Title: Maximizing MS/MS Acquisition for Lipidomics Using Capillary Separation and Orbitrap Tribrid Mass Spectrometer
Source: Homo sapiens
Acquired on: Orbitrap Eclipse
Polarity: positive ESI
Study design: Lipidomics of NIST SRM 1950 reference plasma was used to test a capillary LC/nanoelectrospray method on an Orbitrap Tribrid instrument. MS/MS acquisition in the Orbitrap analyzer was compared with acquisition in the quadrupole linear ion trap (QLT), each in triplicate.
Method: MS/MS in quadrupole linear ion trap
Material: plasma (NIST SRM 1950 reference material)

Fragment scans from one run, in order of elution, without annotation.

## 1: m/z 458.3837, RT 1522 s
56.958/82
71.048/78
74.038/63
82.992/40
88.051/85
119.160/58
120.899/54
127.123/1000
133.057/124
139.155/55
152.929/165
164.958/54
181.039/294
184.973/67
191.170/72
199.087/270
203.238/228
211.032/57
247.180/74
291.281/61
308.350/626
309.187/43
311.291/40
315.057/51
345.930/39
355.165/68
357.702/42
402.120/234

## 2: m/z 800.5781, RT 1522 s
86.058/69
104.017/21
125.083/31
184.098/1000
185.095/343
186.048/316
187.049/83

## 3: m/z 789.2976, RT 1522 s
69.038/24
71.040/21
81.073/29
83.118/27
86.048/172
87.108/31
95.030/48
97.027/28
109.044/26
121.127/23
147.028/356
147.868/24
184.045/109
185.002/46
186.098/39
279.314/79
280.278/71
584.587/56
605.505/66
606.549/464
729.567/78
730.573/1000

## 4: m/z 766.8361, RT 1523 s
97.118/66
99.131/34
104.942/142
182.230/31
185.912/50
203.051/24
240.141/47
279.229/22
339.316/38
467.352/29
480.395/655
526.410/1000
625.554/65

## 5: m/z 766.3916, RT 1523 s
94.993/42
96.936/37
97.877/49
100.090/28
181.892/97
185.804/27
203.180/21
240.114/45
279.239/23
339.284/59
462.409/21
467.254/32
480.426/616
526.408/1000
625.597/106

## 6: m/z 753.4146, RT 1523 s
86.924/291
183.845/1000
464.397/38
482.408/99
511.388/46
570.559/46

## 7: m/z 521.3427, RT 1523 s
104.113/460
105.112/82
184.067/1000
184.920/246
222.979/36
225.122/35
264.294/83
265.237/64
280.897/21
283.294/30
298.900/40
299.213/24
299.828/21
300.947/36
301.260/38
338.288/33
417.051/28
465.445/193
503.413/213

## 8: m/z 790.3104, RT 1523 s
86.104/148
86.960/21
146.989/89
162.910/157
184.084/1000
185.092/153
315.220/21
388.905/100
390.071/63
439.920/23
459.112/29
477.163/28
494.812/73
495.198/54
495.829/25
496.137/42
502.303/30
503.374/20
570.587/35
606.426/26
607.535/31
608.531/73
609.027/28
650.549/48
732.584/396
747.672/21
775.705/21

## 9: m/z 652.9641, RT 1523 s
356.430/39
356.759/103
357.068/47
384.050/37
384.994/152
400.490/69
400.938/41
426.656/295
427.089/91
441.845/209
442.993/82
468.795/767
469.246/54
483.880/278
485.072/75
486.996/38
510.128/44
510.938/770
511.392/66
514.786/67
517.477/45
525.972/451
526.544/65
542.720/50
552.962/1000
557.629/66
585.011/273
585.502/55

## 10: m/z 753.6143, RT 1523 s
184.173/1000
184.968/514
185.970/216
570.630/42

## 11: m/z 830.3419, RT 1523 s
71.046/32
83.111/86
86.041/200
97.081/90
111.030/41
146.928/186
183.975/386
490.109/306
490.802/21
534.073/215
570.555/35
625.515/126
647.526/1000
702.114/20
728.332/231
771.557/311
772.284/520
773.005/24

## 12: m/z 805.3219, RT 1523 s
86.087/88
125.045/21
146.951/60
184.013/1000
185.052/130
600.545/22
622.551/222
746.450/107

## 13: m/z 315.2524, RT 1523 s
54.970/285
57.019/429
69.024/204
71.039/326
81.049/235
91.061/368
92.094/263
93.062/134
95.077/122
97.116/227
109.109/56
111.113/146
117.060/70
121.022/501
139.057/956
147.164/47
149.037/368
150.009/154
151.122/92
157.112/88
159.069/69
166.982/65
185.095/261
187.208/63
203.099/1000
225.102/105
226.075/203
227.057/65

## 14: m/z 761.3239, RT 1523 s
86.112/51
184.050/1000
185.042/374
186.002/300
187.032/35

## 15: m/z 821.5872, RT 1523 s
86.077/66
125.054/27
184.078/1000
185.043/218
186.027/104
638.519/38

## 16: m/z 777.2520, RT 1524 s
73.036/340
86.074/283
91.057/144
146.922/531
148.955/166
184.049/486
225.084/156
284.978/315
286.012/221
287.049/273
299.039/362
300.056/259
300.980/154
302.183/179
355.087/586
356.086/873
357.071/1000
358.070/663
358.951/278
359.980/358
360.908/448
362.059/209
372.029/176
431.998/129
572.626/375
593.514/176
594.600/901
718.582/463

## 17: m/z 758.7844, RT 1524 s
88.102/266
126.084/97
183.829/1000
478.389/34
496.465/84
502.360/38
575.549/38

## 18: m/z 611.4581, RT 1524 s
355.110/43
355.966/60
443.190/20
499.333/296
555.375/1000

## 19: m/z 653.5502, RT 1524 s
67.010/463
69.018/237
71.047/425
78.970/392
81.080/731
83.088/447
85.099/430
91.042/401
93.040/516
95.027/1000
97.133/254
105.062/541
106.971/256
109.124/566
117.072/258
119.112/468
121.070/295
123.026/280
129.009/152
133.145/359
145.034/260
146.975/189
161.026/179
163.084/145
203.161/337
267.266/260
341.191/540
554.008/159

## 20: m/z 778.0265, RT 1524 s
72.912/319
74.973/197
91.076/184
147.084/281
149.007/207
184.103/382
223.107/298
225.067/257
285.164/565
285.976/202
286.949/465
299.016/193
300.957/418
355.062/485
356.085/700
356.995/1000
357.379/507
358.161/522
359.076/854
361.056/595
361.820/210
363.162/261
373.123/254
375.074/194
430.986/278
512.992/398
594.636/262
637.670/219

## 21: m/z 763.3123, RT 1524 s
87.927/154
104.893/62
106.134/21
183.928/1000
339.358/21
480.393/138
526.372/241
625.607/39

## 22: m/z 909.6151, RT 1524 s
109.047/75
123.116/87
183.975/421
185.024/91
267.209/100
282.085/114
283.005/1000
283.916/89
308.133/513
309.266/71
326.881/127
453.672/84
528.556/106
529.323/93
605.284/84
627.490/333
629.358/119
630.640/301
631.507/136
631.953/130
632.535/192
632.894/297
649.263/112
649.609/152
698.142/80
764.149/120
850.362/72
874.741/83

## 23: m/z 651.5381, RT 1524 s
66.999/230
69.046/108
70.925/126
79.050/199
81.057/401
83.026/196
85.005/169
91.006/178
92.965/188
95.090/314
97.100/150
99.034/91
105.013/122
109.072/98
111.113/145
117.068/91
118.993/179
121.016/205
133.158/107
135.093/126
145.028/211
147.072/109
183.974/339
313.179/151
339.292/559
340.298/1000
509.848/126
616.426/404

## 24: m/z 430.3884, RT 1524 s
57.050/179
68.995/72
72.923/99
83.071/71
99.010/85
102.050/66
123.051/222
148.962/120
150.967/79
163.092/219
165.100/1000
166.076/650
175.023/101
191.128/121
202.166/192
203.183/146
204.017/74
205.145/172
206.136/147
216.079/134
219.085/65
220.100/149
311.123/80
358.946/76
359.275/91
359.912/194
360.317/173
374.286/93

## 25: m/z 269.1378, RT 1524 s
55.959/87
56.977/473
59.017/35
69.007/66
70.062/88
71.046/214
83.051/74
85.066/37
88.027/136
97.123/51
99.034/1000
100.029/476
121.989/40
123.102/41
124.897/44
126.030/45
129.079/56
130.984/39
143.183/41
147.012/37
157.195/35
158.180/196
161.152/42
181.946/49
200.233/56
227.968/85
252.289/41
253.077/95

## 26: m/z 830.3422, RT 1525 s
83.028/55
86.046/150
97.025/41
112.094/22
123.047/24
124.960/22
146.986/184
184.106/467
185.072/59
268.251/166
269.235/211
294.158/39
489.895/146
490.367/30
490.998/79
533.951/50
534.406/29
534.880/83
625.539/26
626.503/64
647.471/227
648.511/1000
728.175/24
729.365/143
771.734/44
772.183/25
772.559/284
773.298/411

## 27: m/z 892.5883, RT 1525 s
82.039/288
84.953/220
86.076/534
109.034/303
123.091/195
131.146/194
133.050/294
184.104/847
267.100/178
268.315/370
309.196/379
322.128/308
359.129/385
365.268/213
385.107/255
387.245/269
526.449/233
528.689/192
529.497/263
625.554/207
630.631/586
631.691/866
632.599/1000
634.616/257
667.685/179
740.583/182
748.434/365
826.361/189

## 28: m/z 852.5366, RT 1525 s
86.063/225
95.110/65
135.138/49
138.053/42
184.030/817
267.951/917
268.337/68
282.100/67
282.951/43
283.930/1000
294.029/48
322.108/102
322.847/45
360.981/45
372.215/60
412.109/49
465.266/51
474.453/69
478.506/51
493.291/49
502.333/132
512.622/49
537.407/41
546.288/42
553.311/48
570.544/550
571.027/74
591.523/55

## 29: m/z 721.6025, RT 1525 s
86.062/41
146.892/260
183.822/53
184.165/1000
185.141/320
186.059/163
186.993/43
575.462/131
597.526/386

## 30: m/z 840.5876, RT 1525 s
70.891/32
83.047/66
86.087/315
88.025/25
95.048/27
96.981/47
125.061/36
147.012/206
184.033/680
184.966/53
185.942/49
228.028/34
256.116/25
268.105/26
280.014/31
306.061/29
306.847/28
426.246/43
478.305/96
490.396/39
502.431/65
516.158/28
601.667/27
635.635/120
657.585/624
658.267/37
781.479/1000
840.593/233

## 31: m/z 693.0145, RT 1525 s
183.785/68
184.125/84
356.415/80
356.773/133
357.141/73
384.772/595
399.674/78
426.720/307
427.162/250
441.035/72
441.792/119
442.453/113
455.988/68
468.829/573
483.797/128
510.727/181
511.096/266
511.744/96
512.302/71
525.949/450
526.473/74
539.936/76
551.659/67
552.868/1000
553.913/131
584.850/215
635.115/242
682.273/59

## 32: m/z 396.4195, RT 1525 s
56.959/1000
59.057/162
69.056/310
71.046/345
80.973/102
82.996/351
85.055/435
95.071/164
97.032/416
114.866/76
118.896/118
123.109/106
130.090/130
131.149/300
139.040/74
182.980/80
215.815/81
318.015/108
338.278/78
354.669/255
356.293/124
356.783/800
357.249/91
370.412/227
370.822/509
380.091/137
381.116/143
384.678/172

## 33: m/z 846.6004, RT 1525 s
86.113/102
146.978/28
184.041/1000
185.003/47
185.952/26
268.212/21
313.318/25
663.506/221
787.606/38

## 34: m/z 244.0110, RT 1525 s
54.902/892
58.034/36
73.084/276
81.108/49
83.077/1000
84.925/50
95.004/42
97.032/32
108.992/37
121.068/50
123.129/36
129.937/62
132.022/32
135.007/38
140.942/36
141.900/40
144.026/29
158.017/41
159.958/241
162.120/39
169.008/28
169.914/46
177.922/31
187.901/138
197.953/30
216.198/66
225.900/34
234.184/31

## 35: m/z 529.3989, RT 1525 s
56.953/22
71.058/31
82.961/28
85.067/69
86.077/638
87.016/94
89.107/32
93.087/29
95.080/46
100.083/20
102.089/1000
104.078/201
118.986/21
125.052/81
133.068/66
162.996/97
180.998/151
181.892/31
184.018/476
264.273/26
416.319/21
468.739/24
469.233/213
472.297/115
510.362/52
529.393/46

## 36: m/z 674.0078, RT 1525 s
123.065/353
183.982/624
256.147/323
257.866/259
273.097/249
285.095/251
296.750/252
310.221/250
338.314/214
338.760/489
354.072/309
397.026/605
423.672/890
465.658/729
466.044/757
466.927/282
481.728/350
492.359/268
506.744/266
508.099/485
508.739/597
522.555/320
522.942/496
530.623/216
536.991/246
544.936/285
549.996/1000
614.824/270

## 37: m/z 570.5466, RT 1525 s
66.947/126
68.963/162
71.011/415
80.984/471
83.077/250
85.073/273
86.052/109
95.019/488
97.056/319
103.926/102
109.042/432
111.129/235
121.036/191
125.129/140
135.129/155
137.066/105
149.173/208
184.126/345
225.157/218
271.126/236
312.100/103
368.239/356
369.279/683
456.258/201
457.230/269
513.356/1000
516.423/99
551.566/93

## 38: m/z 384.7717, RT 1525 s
73.018/81
91.049/67
98.960/45
102.077/114
123.043/43
149.048/103
167.027/56
202.165/78
221.115/218
225.048/462
227.036/79
234.096/25
239.033/209
285.246/38
295.129/39
299.027/80
302.378/23
356.812/1000
358.761/23

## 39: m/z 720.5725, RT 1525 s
86.103/39
184.048/1000
185.064/217
186.067/168
187.087/23

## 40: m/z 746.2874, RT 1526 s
86.112/36
146.995/31
184.100/1000
185.049/164
286.332/207
287.309/349
623.538/63

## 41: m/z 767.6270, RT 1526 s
183.934/1000
184.930/651
480.381/21
481.389/30
526.344/30
527.384/56
626.538/37

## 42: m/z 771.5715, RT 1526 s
86.016/64
91.021/22
95.081/22
97.042/21
121.067/41
124.967/27
146.997/67
163.952/64
184.006/1000
184.985/208
185.931/72
187.187/22
314.349/21
315.285/32
487.343/26
488.113/32
602.505/34
625.511/21
630.581/206
647.562/151
728.511/254

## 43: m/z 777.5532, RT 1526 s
72.978/117
86.104/243
146.945/753
147.953/69
148.920/96
184.099/594
185.163/130
186.107/116
223.053/65
225.073/66
287.060/89
300.067/66
355.068/244
356.084/205
357.172/287
358.013/142
358.886/109
360.033/124
360.994/100
361.978/71
386.341/75
571.652/112
572.608/465
592.606/157
593.542/292
594.527/1000
717.518/118
718.557/636

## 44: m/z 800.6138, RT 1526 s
184.095/1000
185.050/203
186.081/201
187.041/44

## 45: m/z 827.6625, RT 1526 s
86.092/124
104.137/25
125.058/36
147.019/61
148.156/21
184.057/1000
185.030/133
186.156/42
624.446/21
645.436/34
646.121/26
646.606/519
770.460/105

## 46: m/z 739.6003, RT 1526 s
86.085/52
124.992/20
184.050/1000
185.011/165
556.597/157
680.615/108

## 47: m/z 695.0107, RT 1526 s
184.149/193
357.229/182
358.009/167
358.919/130
372.793/131
387.009/151
400.458/258
427.347/215
427.836/343
442.377/244
443.028/137
443.871/177
470.035/250
483.954/256
511.924/508
512.267/179
513.026/302
526.297/192
526.691/424
527.132/248
544.611/278
553.044/215
553.946/1000
558.789/133
572.443/147
578.276/130
586.010/335
636.149/234

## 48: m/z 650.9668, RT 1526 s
91.076/71
239.226/58
265.333/85
354.854/112
358.932/72
382.847/372
398.121/80
398.689/194
424.977/169
428.827/56
439.902/101
440.725/50
442.718/94
463.920/59
466.846/395
467.358/80
481.874/211
508.026/68
509.007/743
512.676/130
523.905/333
551.016/1000
551.658/75
567.960/52
582.867/175
586.351/72
591.839/58
615.451/87

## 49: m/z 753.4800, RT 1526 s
183.001/58
183.825/1000
464.367/31
482.388/73
511.525/31
570.641/34

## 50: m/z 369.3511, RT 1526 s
54.951/43
57.003/169
73.089/300
83.028/42
91.060/316
101.126/473
110.979/819
129.060/1000
147.038/433
148.956/75
151.026/32
166.921/55
268.933/92
283.020/30
285.003/483
299.071/52
300.920/42
301.243/31
355.034/157
357.665/63

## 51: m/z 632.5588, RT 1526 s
66.994/83
69.036/34
80.991/143
83.081/50
95.082/170
107.101/75
109.113/110
119.019/35
121.090/97
123.093/75
133.138/45
135.104/82
137.127/34
147.093/36
149.050/57
161.148/58
163.139/39
173.180/32
175.175/34
243.226/56
259.219/33
261.200/214
263.201/61
335.301/855
337.249/1000
339.292/36
597.606/372
615.576/45
